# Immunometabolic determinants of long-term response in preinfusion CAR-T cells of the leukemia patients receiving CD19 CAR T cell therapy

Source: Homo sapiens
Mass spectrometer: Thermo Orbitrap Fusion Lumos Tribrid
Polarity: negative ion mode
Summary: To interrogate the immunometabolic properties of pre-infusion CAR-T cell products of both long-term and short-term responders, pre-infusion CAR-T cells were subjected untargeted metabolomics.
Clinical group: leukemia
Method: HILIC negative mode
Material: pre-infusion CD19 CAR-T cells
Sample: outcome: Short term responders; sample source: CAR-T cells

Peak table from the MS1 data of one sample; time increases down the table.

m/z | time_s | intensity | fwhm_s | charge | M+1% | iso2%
202.0896 | 881 | 2.6e5 | 5 | - | - | -
201.6819 | 881 | 4.5e4 | 16 | - | - | -
116.9340 | 881 | 3.8e4 | 5 | - | - | -
292.9457 | 882 | 2.5e5 | 110 | - | - | -
294.1791 | 882 | 1.4e5 | 118 | - | - | -
202.0387 | 883 | 2.6e4 | 5 | - | - | -
201.6857 | 884 | 6.6e4 | 14 | - | - | -
265.9468 | 885 | 1.4e5 | 118 | - | - | -
112.9810 | 885 | 5.1e4 | 10 | - | - | -
201.9844 | 886 | 2.8e4 | 11 | - | - | -
202.0479 | 886 | 5.7e4 | 10 | - | - | -
283.1548 | 886 | 2.9e4 | 42 | - | - | -
160.9355 | 887 | 1.8e5 | 124 | - | - | -
159.9392 | 888 | 1.5e5 | 116 | - | - | -
202.0559 | 888 | 1.1e5 | 8 | - | - | -
202.0397 | 888 | 5.5e4 | 4 | - | - | -
202.1139 | 888 | 3.6e4 | 15 | - | - | -
229.1637 | 889 | 2.8e4 | 14 | - | - | -
202.0483 | 890 | 5.9e4 | 5 | - | - | -
202.1055 | 890 | 4.7e4 | 3 | - | - | -
169.0507 | 890 | 2.8e4 | 67 | - | - | -
136.9912 | 891 | 9.6e4 | 109 | - | - | -
129.0558 | 892 | 2.4e5 | 317 | - | - | -
125.9001 | 893 | 3.7e4 | 7 | - | - | -
96.9601 | 893 | 2.6e4 | 3 | - | - | -
93.0094 | 894 | 2.4e5 | 15 | - | - | -
202.4731 | 894 | 7.4e4 | 7 | - | - | -
202.0433 | 894 | 3.7e4 | 4 | - | - | -
311.1686 | 894 | 2.0e5 | 98 | - | - | -
137.9405 | 895 | 2.2e5 | 59 | - | - | -
331.1764 | 895 | 2.9e4 | 16 | - | - | -
117.9287 | 895 | 1.9e5 | 146 | - | - | -
285.9997 | 898 | 2.2e5 | 60 | - | - | -
